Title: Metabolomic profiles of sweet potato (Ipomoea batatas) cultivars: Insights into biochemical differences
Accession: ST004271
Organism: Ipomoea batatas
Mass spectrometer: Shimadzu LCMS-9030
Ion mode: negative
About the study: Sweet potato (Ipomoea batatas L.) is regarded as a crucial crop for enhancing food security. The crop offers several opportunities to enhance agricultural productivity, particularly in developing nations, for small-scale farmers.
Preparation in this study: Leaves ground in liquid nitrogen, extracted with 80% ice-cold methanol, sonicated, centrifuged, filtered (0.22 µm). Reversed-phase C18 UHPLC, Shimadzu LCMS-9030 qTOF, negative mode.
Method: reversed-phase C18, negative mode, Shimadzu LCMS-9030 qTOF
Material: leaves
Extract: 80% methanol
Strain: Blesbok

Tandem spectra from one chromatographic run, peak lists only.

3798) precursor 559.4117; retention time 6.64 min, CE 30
++++ [> 50 %]:
277.2175
++ [5–20 %]:
253.0931

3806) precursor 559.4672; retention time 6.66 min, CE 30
++++ [> 50 %]:
277.2173
++ [5–20 %]:
253.0930

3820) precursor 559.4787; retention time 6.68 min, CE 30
++++ [> 50 %]:
277.2174
++ [5–20 %]:
253.0930

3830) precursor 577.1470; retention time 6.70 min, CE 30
++++ [> 50 %]:
225.0075
+++ [20–50 %]:
164.9860 / 299.0446
++ [5–20 %]:
125.0242 / 148.9910 / 152.9860 / 182.9966 / 206.9967 / 243.0181 / 277.2173
+ [≤ 5 %]:
122.9755 / 134.9750

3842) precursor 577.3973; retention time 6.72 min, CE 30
++++ [> 50 %]:
225.0075
+++ [20–50 %]:
164.9860 / 299.0443
++ [5–20 %]:
125.0240 / 148.9911 / 152.9859 / 182.9963 / 206.9969 / 243.0176 / 277.2177
+ [≤ 5 %]:
122.9753 / 134.9757

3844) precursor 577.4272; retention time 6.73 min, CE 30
++++ [> 50 %]:
225.0074
+++ [20–50 %]:
164.9860 / 299.0445
++ [5–20 %]:
125.0242 / 148.9913 / 152.9858 / 182.9969 / 206.9969 / 243.0182 / 277.2177
+ [≤ 5 %]:
122.9754 / 134.9755 / 577.4266

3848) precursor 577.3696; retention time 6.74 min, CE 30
++++ [> 50 %]:
225.0076
+++ [20–50 %]:
164.9859 / 299.0444
++ [5–20 %]:
125.0240 / 148.9910 / 152.9859 / 206.9966 / 243.0178 / 277.2177
+ [≤ 5 %]:
122.9753 / 134.9752 / 182.9969 / 577.3695

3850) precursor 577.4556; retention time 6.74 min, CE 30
++++ [> 50 %]:
225.0075
+++ [20–50 %]:
164.9861 / 299.0444
++ [5–20 %]:
125.0241 / 148.9911 / 152.9862 / 182.9967 / 206.9970 / 243.0180 / 277.2176 / 577.4497
+ [≤ 5 %]:
122.9755 / 134.9757

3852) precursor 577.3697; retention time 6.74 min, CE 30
++++ [> 50 %]:
225.0075
+++ [20–50 %]:
164.9862 / 299.0445
++ [5–20 %]:
125.0241 / 148.9911 / 152.9861 / 182.9970 / 206.9969 / 243.0181 / 277.2172
+ [≤ 5 %]:
122.9754 / 134.9753 / 577.3695

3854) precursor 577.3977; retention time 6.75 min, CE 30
++++ [> 50 %]:
225.0074
+++ [20–50 %]:
164.9860 / 299.0444
++ [5–20 %]:
125.0238 / 148.9911 / 152.9860 / 182.9964 / 206.9964 / 243.0182 / 277.2175
+ [≤ 5 %]:
122.9754 / 134.9753

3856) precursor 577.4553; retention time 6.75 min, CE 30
++++ [> 50 %]:
225.0074
+++ [20–50 %]:
164.9861 / 299.0445
++ [5–20 %]:
125.0239 / 148.9912 / 152.9861 / 182.9969 / 206.9969 / 243.0182 / 277.2173 / 577.4573
+ [≤ 5 %]:
122.9757 / 134.9752

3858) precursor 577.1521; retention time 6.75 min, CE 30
++++ [> 50 %]:
225.0075
+++ [20–50 %]:
164.9860 / 299.0442
++ [5–20 %]:
125.0242 / 148.9910 / 152.9860 / 182.9965 / 206.9968 / 243.0185 / 277.2174 / 577.1533
+ [≤ 5 %]:
122.9753 / 134.9754

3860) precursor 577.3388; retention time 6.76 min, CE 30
++++ [> 50 %]:
225.0076
+++ [20–50 %]:
164.9861 / 299.0446
++ [5–20 %]:
125.0240 / 148.9911 / 152.9860 / 182.9967 / 206.9968 / 243.0180 / 277.2174
+ [≤ 5 %]:
122.9755 / 134.9752

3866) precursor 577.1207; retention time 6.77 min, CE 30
++++ [> 50 %]:
225.0074
+++ [20–50 %]:
164.9860 / 299.0443
++ [5–20 %]:
125.0237 / 148.9912 / 152.9859 / 182.9965 / 206.9967 / 243.0179 / 277.2175 / 577.1183
+ [≤ 5 %]:
122.9752 / 134.9754

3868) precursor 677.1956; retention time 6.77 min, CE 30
++++ [> 50 %]:
116.9277 / 152.9848 / 156.9586 / 222.9908 / 677.1955
+++ [20–50 %]:
220.9217 / 232.9252 / 278.9268 / 290.9274 / 451.1773 / 559.2593 / 575.2568 / 577.2120 / 577.2676

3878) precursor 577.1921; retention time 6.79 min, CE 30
++++ [> 50 %]:
225.0075
+++ [20–50 %]:
164.9860 / 299.0444
++ [5–20 %]:
125.0239 / 148.9911 / 152.9860 / 182.9966 / 206.9969 / 243.0182 / 277.2176
+ [≤ 5 %]:
122.9756 / 134.9752

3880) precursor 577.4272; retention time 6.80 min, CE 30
++++ [> 50 %]:
225.0074
+++ [20–50 %]:
164.9859 / 299.0443
++ [5–20 %]:
125.0240 / 148.9910 / 152.9859 / 182.9968 / 206.9966 / 243.0177 / 277.2172 / 577.4263
+ [≤ 5 %]:
122.9751 / 134.9754

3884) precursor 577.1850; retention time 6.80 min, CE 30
++++ [> 50 %]:
225.0075
+++ [20–50 %]:
164.9860 / 299.0444
++ [5–20 %]:
125.0241 / 148.9911 / 152.9860 / 182.9967 / 206.9967 / 243.0181 / 277.2174
+ [≤ 5 %]:
122.9753 / 134.9751

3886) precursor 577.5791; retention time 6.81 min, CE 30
++++ [> 50 %]:
225.0075
+++ [20–50 %]:
164.9859 / 299.0445
++ [5–20 %]:
122.9752 / 125.0238 / 134.9755 / 148.9911 / 152.9859 / 182.9970 / 206.9970 / 243.0180 / 277.2168

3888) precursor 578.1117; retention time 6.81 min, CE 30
++++ [> 50 %]:
225.0076
+++ [20–50 %]:
164.9862 / 226.0106 / 299.0445
++ [5–20 %]:
122.9761 / 125.0243 / 148.9911 / 152.9858 / 165.9889 / 182.9967 / 206.9964 / 243.0190 / 278.2210 / 300.0474

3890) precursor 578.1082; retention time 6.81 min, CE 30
++++ [> 50 %]:
225.0075
+++ [20–50 %]:
164.9861 / 226.0108
++ [5–20 %]:
122.9755 / 125.0241 / 148.9911 / 152.9864 / 182.9964 / 206.9969 / 243.0182 / 278.2206 / 299.0445 / 300.0483 / 578.1153

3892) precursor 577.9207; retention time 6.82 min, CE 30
++++ [> 50 %]:
225.0075
+++ [20–50 %]:
164.9863 / 226.0106
++ [5–20 %]:
125.0240 / 148.9913 / 152.9858 / 165.9892 / 206.9982 / 225.1012 / 243.0180 / 277.2175 / 278.2203 / 299.0445 / 300.0478

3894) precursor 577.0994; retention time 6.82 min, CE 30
++++ [> 50 %]:
225.0075
+++ [20–50 %]:
164.9860 / 299.0446
++ [5–20 %]:
125.0240 / 148.9910 / 152.9861 / 182.9965 / 206.9967 / 243.0181 / 277.2171
+ [≤ 5 %]:
122.9754 / 134.9751

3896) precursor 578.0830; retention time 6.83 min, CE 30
++++ [> 50 %]:
225.0074
+++ [20–50 %]:
164.9864 / 226.0107 / 299.0444
++ [5–20 %]:
125.0241 / 148.9911 / 152.9862 / 165.9884 / 182.9974 / 206.9967 / 243.0184 / 277.2169 / 278.2201 / 300.0475

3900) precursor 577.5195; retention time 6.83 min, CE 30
++++ [> 50 %]:
225.0075
+++ [20–50 %]:
164.9859 / 299.0446
++ [5–20 %]:
125.0242 / 148.9913 / 152.9859 / 206.9965 / 243.0185 / 277.2173
+ [≤ 5 %]:
122.9754 / 134.9757 / 182.9964

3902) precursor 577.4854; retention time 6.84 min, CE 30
++++ [> 50 %]:
225.0075
+++ [20–50 %]:
164.9860 / 299.0443
++ [5–20 %]:
122.9753 / 125.0241 / 134.9751 / 148.9913 / 152.9858 / 182.9967 / 206.9969 / 225.0986 / 243.0182 / 277.2174

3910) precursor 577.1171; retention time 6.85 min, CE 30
++++ [> 50 %]:
225.0076
+++ [20–50 %]:
164.9861 / 299.0449
++ [5–20 %]:
125.0241 / 148.9909 / 152.9860 / 206.9970 / 243.0182 / 277.2175
+ [≤ 5 %]:
122.9752 / 134.9750 / 182.9971

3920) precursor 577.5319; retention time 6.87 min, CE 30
++++ [> 50 %]:
225.0073
+++ [20–50 %]:
164.9861 / 299.0446
++ [5–20 %]:
125.0241 / 148.9910 / 152.9858 / 206.9966 / 243.0177 / 277.2178
+ [≤ 5 %]:
122.9756 / 134.9754 / 182.9965

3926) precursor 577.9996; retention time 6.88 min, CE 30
++++ [> 50 %]:
225.0078
+++ [20–50 %]:
164.9864 / 226.0107 / 299.0445
++ [5–20 %]:
125.0243 / 148.9911 / 152.9860 / 165.9887 / 206.9961 / 243.0186 / 278.2216 / 300.0486

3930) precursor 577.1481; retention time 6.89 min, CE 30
++++ [> 50 %]:
225.0075
+++ [20–50 %]:
164.9859 / 299.0443
++ [5–20 %]:
125.0242 / 148.9909 / 152.9862 / 206.9966 / 243.0181 / 277.2177
+ [≤ 5 %]:
122.9750 / 134.9751

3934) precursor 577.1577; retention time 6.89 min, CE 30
++++ [> 50 %]:
225.0076
+++ [20–50 %]:
164.9862 / 299.0445
++ [5–20 %]:
125.0239 / 148.9909 / 152.9859 / 206.9966 / 277.2175
+ [≤ 5 %]:
134.9754 / 243.0183

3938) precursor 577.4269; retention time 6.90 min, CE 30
++++ [> 50 %]:
225.0075
+++ [20–50 %]:
164.9859 / 299.0444
++ [5–20 %]:
125.0241 / 148.9912 / 152.9861 / 206.9967 / 277.2177 / 577.4256
+ [≤ 5 %]:
122.9755 / 134.9755

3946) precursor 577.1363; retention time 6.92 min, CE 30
++++ [> 50 %]:
225.0075
+++ [20–50 %]:
164.9860 / 299.0446
++ [5–20 %]:
125.0240 / 148.9914 / 152.9862 / 206.9971 / 277.2172 / 577.1321
+ [≤ 5 %]:
122.9757 / 134.9753

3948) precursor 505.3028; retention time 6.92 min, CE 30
++++ [> 50 %]:
255.2330
+++ [20–50 %]:
280.2367
++ [5–20 %]:
113.0244 / 205.0727 / 249.0610 / 267.0721 / 277.2202 / 279.2311 / 505.3037

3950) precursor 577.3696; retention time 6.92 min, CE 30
++++ [> 50 %]:
225.0077
+++ [20–50 %]:
164.9861 / 299.0446
++ [5–20 %]:
125.0239 / 148.9908 / 152.9862 / 206.9965 / 277.2172
+ [≤ 5 %]:
134.9755

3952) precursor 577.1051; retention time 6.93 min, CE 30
++++ [> 50 %]:
225.0074
+++ [20–50 %]:
164.9861 / 299.0444
++ [5–20 %]:
125.0237 / 148.9911 / 152.9859 / 206.9969 / 277.2177
+ [≤ 5 %]:
134.9752

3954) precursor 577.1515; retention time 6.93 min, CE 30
++++ [> 50 %]:
225.0074
+++ [20–50 %]:
164.9861 / 299.0444
++ [5–20 %]:
125.0241 / 148.9909 / 152.9860 / 206.9966 / 277.2174
+ [≤ 5 %]:
122.9753 / 134.9757

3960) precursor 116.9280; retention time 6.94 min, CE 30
++++ [> 50 %]:
100.9253

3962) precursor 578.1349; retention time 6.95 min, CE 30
++++ [> 50 %]:
225.0076
+++ [20–50 %]:
164.9861 / 226.0107
++ [5–20 %]:
125.0238 / 134.9758 / 148.9913 / 152.9861 / 165.9888 / 206.9964 / 277.2181 / 278.2198 / 299.0442 / 300.0469 / 578.1420

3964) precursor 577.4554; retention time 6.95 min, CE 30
++++ [> 50 %]:
225.0075
+++ [20–50 %]:
164.9860 / 299.0446
++ [5–20 %]:
125.0241 / 134.9757 / 148.9907 / 152.9863 / 206.9968 / 277.2170

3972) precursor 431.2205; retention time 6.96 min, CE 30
++++ [> 50 %]:
152.9954

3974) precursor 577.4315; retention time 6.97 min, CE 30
++++ [> 50 %]:
225.0076
+++ [20–50 %]:
164.9861 / 299.0445
++ [5–20 %]:
125.0238 / 148.9908 / 152.9858 / 206.9968 / 225.0987 / 277.2169
+ [≤ 5 %]:
134.9756

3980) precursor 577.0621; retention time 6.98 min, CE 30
++++ [> 50 %]:
225.0075
+++ [20–50 %]:
164.9861 / 299.0441
++ [5–20 %]:
125.0244 / 134.9754 / 148.9912 / 152.9860 / 206.9964 / 277.2181

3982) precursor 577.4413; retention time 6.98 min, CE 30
++++ [> 50 %]:
225.0074
+++ [20–50 %]:
164.9860 / 299.0444
++ [5–20 %]:
125.0243 / 148.9911 / 152.9856 / 206.9965 / 277.2172 / 577.4398
+ [≤ 5 %]:
134.9751

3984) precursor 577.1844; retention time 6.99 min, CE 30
++++ [> 50 %]:
225.0073
+++ [20–50 %]:
164.9862 / 299.0446
++ [5–20 %]:
125.0243 / 134.9754 / 148.9910 / 152.9864 / 206.9969 / 277.2172

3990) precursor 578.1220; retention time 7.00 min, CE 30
++++ [> 50 %]:
225.0075
+++ [20–50 %]:
164.9863 / 226.0110
++ [5–20 %]:
125.0240 / 148.9909 / 152.9856 / 165.9894 / 206.9969 / 278.2204 / 299.0448 / 300.0482

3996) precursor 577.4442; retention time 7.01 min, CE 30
++++ [> 50 %]:
225.0076
+++ [20–50 %]:
164.9861 / 299.0443
++ [5–20 %]:
125.0241 / 134.9759 / 148.9912 / 152.9858 / 206.9972 / 277.2170 / 577.4456
+ [≤ 5 %]:
122.9752

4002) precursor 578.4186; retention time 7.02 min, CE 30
++++ [> 50 %]:
225.0071
+++ [20–50 %]:
164.9864 / 226.0105 / 299.0446
++ [5–20 %]:
125.0230 / 134.9749 / 148.9899 / 152.9861 / 165.9911 / 206.9950 / 278.2226 / 300.0479

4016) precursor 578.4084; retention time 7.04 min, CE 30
++++ [> 50 %]:
225.0076
+++ [20–50 %]:
164.9867 / 226.0103 / 299.0439 / 578.4055
++ [5–20 %]:
148.9903 / 149.9952 / 152.9878 / 165.9880 / 206.9965 / 208.0000 / 277.2170 / 278.2202 / 300.0490

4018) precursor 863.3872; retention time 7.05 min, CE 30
++++ [> 50 %]:
701.3572
+++ [20–50 %]:
173.0466 / 863.3885
++ [5–20 %]:
291.3909

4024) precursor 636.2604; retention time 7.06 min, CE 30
++++ [> 50 %]:
116.9281
++ [5–20 %]:
578.2776

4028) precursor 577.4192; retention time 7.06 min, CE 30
++++ [> 50 %]:
225.0073
+++ [20–50 %]:
164.9859 / 299.0436 / 577.4110
++ [5–20 %]:
125.0245 / 148.9914 / 152.9856 / 206.9964 / 277.2178
+ [≤ 5 %]:
134.9753

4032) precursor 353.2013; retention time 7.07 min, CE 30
++++ [> 50 %]:
353.2007
+++ [20–50 %]:
191.0544

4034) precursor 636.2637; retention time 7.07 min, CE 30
++++ [> 50 %]:
116.9287
++ [5–20 %]:
578.2727

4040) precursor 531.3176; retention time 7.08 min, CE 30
++++ [> 50 %]:
281.2475
+++ [20–50 %]:
178.8850 / 531.3194
++ [5–20 %]:
249.0589

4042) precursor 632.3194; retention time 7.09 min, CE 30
++++ [> 50 %]:
112.9854

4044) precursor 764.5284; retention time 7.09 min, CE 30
++++ [> 50 %]:
563.6516
+++ [20–50 %]:
565.6525 / 764.5271

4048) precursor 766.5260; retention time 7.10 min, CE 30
++++ [> 50 %]:
563.6505 / 565.6505 / 766.5308

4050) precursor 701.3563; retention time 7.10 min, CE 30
++++ [> 50 %]:
701.3578
+++ [20–50 %]:
173.0452 / 191.0547 / 351.0722

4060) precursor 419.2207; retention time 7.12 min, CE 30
++++ [> 50 %]:
251.2011

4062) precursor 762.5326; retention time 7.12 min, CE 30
++++ [> 50 %]:
561.6534 / 563.6524 / 762.5273

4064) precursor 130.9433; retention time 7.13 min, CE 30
++++ [> 50 %]:
100.9333

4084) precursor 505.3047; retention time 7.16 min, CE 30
++++ [> 50 %]:
277.2181
+++ [20–50 %]:
152.9963 / 255.2312
++ [5–20 %]:
249.0622 / 280.2358

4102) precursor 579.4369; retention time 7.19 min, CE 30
++++ [> 50 %]:
225.0074
+++ [20–50 %]:
164.9861 / 299.0444
++ [5–20 %]:
125.0241 / 148.9912 / 152.9855 / 182.9963 / 206.9960 / 243.0180 / 279.2334 / 579.4294
+ [≤ 5 %]:
122.9753 / 134.9753

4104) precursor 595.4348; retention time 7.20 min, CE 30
++++ [> 50 %]:
152.9954 / 279.2330
+++ [20–50 %]:
241.0121 / 315.0491
++ [5–20 %]:
223.0012
+ [≤ 5 %]:
171.0052 / 259.0221 / 279.3282 / 333.0591

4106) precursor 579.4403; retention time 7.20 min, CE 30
++++ [> 50 %]:
225.0074
+++ [20–50 %]:
164.9858 / 579.4468
++ [5–20 %]:
148.9904 / 152.9857 / 182.9963 / 206.9968 / 243.0183 / 279.2348 / 299.0445
+ [≤ 5 %]:
122.9752 / 125.0245

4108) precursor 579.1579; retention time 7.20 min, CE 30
++++ [> 50 %]:
225.0077
+++ [20–50 %]:
164.9861 / 299.0447
++ [5–20 %]:
125.0237 / 148.9917 / 152.9857 / 206.9969 / 243.0178 / 279.2330 / 579.1606
+ [≤ 5 %]:
134.9748 / 182.9967

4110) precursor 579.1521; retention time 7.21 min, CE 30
++++ [> 50 %]:
225.0077
+++ [20–50 %]:
164.9859 / 299.0444
++ [5–20 %]:
125.0243 / 134.9751 / 148.9911 / 152.9859 / 206.9969 / 243.0188 / 279.2337 / 579.1593
+ [≤ 5 %]:
182.9966

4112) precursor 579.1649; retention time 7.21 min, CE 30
++++ [> 50 %]:
225.0076
+++ [20–50 %]:
299.0447
++ [5–20 %]:
125.0243 / 148.9911 / 152.9862 / 164.9862 / 206.9970 / 243.0177 / 279.2336
+ [≤ 5 %]:
134.9758 / 182.9954

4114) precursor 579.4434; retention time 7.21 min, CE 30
++++ [> 50 %]:
225.0076
+++ [20–50 %]:
164.9855 / 299.0444 / 579.4486
++ [5–20 %]:
125.0237 / 134.9752 / 148.9904 / 152.9862 / 182.9976 / 206.9969 / 243.0177 / 279.2335

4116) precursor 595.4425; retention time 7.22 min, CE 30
++++ [> 50 %]:
152.9954 / 279.2329
+++ [20–50 %]:
241.0121 / 315.0492
++ [5–20 %]:
223.0013 / 279.3351
+ [≤ 5 %]:
153.0735 / 171.0071 / 259.0223 / 333.0593

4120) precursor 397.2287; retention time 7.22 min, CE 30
++++ [> 50 %]:
397.2264
++ [5–20 %]:
203.8670

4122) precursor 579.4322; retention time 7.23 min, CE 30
++++ [> 50 %]:
225.0071
+++ [20–50 %]:
164.9855 / 299.0444 / 579.4299
++ [5–20 %]:
122.9757 / 125.0244 / 134.9747 / 148.9906 / 152.9858 / 182.9958 / 206.9971 / 243.0184 / 279.2330
+ [≤ 5 %]:
225.1008

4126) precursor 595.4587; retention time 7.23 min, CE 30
++++ [> 50 %]:
152.9955 / 279.2332
+++ [20–50 %]:
241.0118 / 315.0494
++ [5–20 %]:
223.0013
+ [≤ 5 %]:
153.0694 / 171.0064 / 259.0222 / 279.3265 / 333.0601

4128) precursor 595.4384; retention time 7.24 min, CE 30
++++ [> 50 %]:
152.9954 / 279.2332
+++ [20–50 %]:
241.0119 / 315.0490
++ [5–20 %]:
171.0058 / 223.0012
+ [≤ 5 %]:
279.3249 / 333.0590

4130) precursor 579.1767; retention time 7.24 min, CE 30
++++ [> 50 %]:
225.0076
+++ [20–50 %]:
164.9859 / 299.0446
++ [5–20 %]:
125.0244 / 148.9908 / 152.9861 / 206.9968 / 243.0173 / 279.2333

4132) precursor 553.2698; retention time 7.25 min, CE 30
++++ [> 50 %]:
553.2710
++ [5–20 %]:
225.0085

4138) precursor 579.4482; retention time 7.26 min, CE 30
++++ [> 50 %]:
225.0075
+++ [20–50 %]:
164.9862 / 299.0436
++ [5–20 %]:
125.0242 / 148.9903 / 152.9862 / 182.9974 / 206.9963 / 243.0175 / 279.2336 / 579.4451
+ [≤ 5 %]:
134.9758

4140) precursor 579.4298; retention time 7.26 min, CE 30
++++ [> 50 %]:
225.0074
+++ [20–50 %]:
164.9863 / 579.4323
++ [5–20 %]:
125.0239 / 134.9758 / 148.9907 / 152.9860 / 206.9969 / 243.0181 / 279.2328 / 299.0450

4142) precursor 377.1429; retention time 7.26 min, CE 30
++++ [> 50 %]:
116.9282
+++ [20–50 %]:
100.9334

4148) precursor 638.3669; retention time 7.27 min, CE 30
++++ [> 50 %]:
360.1393
+++ [20–50 %]:
277.2175 / 361.1470 / 638.3674
++ [5–20 %]:
342.1296 / 343.1373 / 580.2955

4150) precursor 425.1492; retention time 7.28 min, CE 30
++++ [> 50 %]:
102.9343 / 217.0504 / 283.1024 / 287.1305
+++ [20–50 %]:
325.3765

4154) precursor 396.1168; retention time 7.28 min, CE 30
++++ [> 50 %]:
118.8995
+++ [20–50 %]:
103.9112 / 119.9070 / 135.9013
++ [5–20 %]:
347.8439

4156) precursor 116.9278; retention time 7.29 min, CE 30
++++ [> 50 %]:
100.9242

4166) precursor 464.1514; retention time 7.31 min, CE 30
++++ [> 50 %]:
419.1590

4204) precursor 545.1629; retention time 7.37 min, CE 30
++++ [> 50 %]:
178.8848 / 477.2823
+++ [20–50 %]:
164.9050 / 167.0107 / 193.9063 / 194.9156
++ [5–20 %]:
152.9960 / 178.9194 / 196.8964 / 245.2105 / 250.9371 / 527.1483

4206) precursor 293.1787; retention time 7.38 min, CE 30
++++ [> 50 %]:
293.1791

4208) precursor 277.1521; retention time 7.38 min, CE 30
++++ [> 50 %]:
192.4247

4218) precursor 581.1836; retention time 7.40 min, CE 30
++++ [> 50 %]:
277.2175
+++ [20–50 %]:
445.2360
++ [5–20 %]:
152.9958 / 164.9028 / 171.0074 / 178.8839 / 180.8954 / 206.9154 / 220.9299 / 227.0040 / 236.9267 / 490.1400 / 581.1843
+ [≤ 5 %]:
226.0116

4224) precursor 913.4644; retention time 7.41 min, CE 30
++++ [> 50 %]:
277.2174 / 445.2366 / 913.4633
++ [5–20 %]:
446.0181
+ [≤ 5 %]:
481.2581

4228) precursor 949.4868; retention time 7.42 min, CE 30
++++ [> 50 %]:
481.2575
+++ [20–50 %]:
245.0436 / 949.4846
++ [5–20 %]:
253.2180 / 445.2394
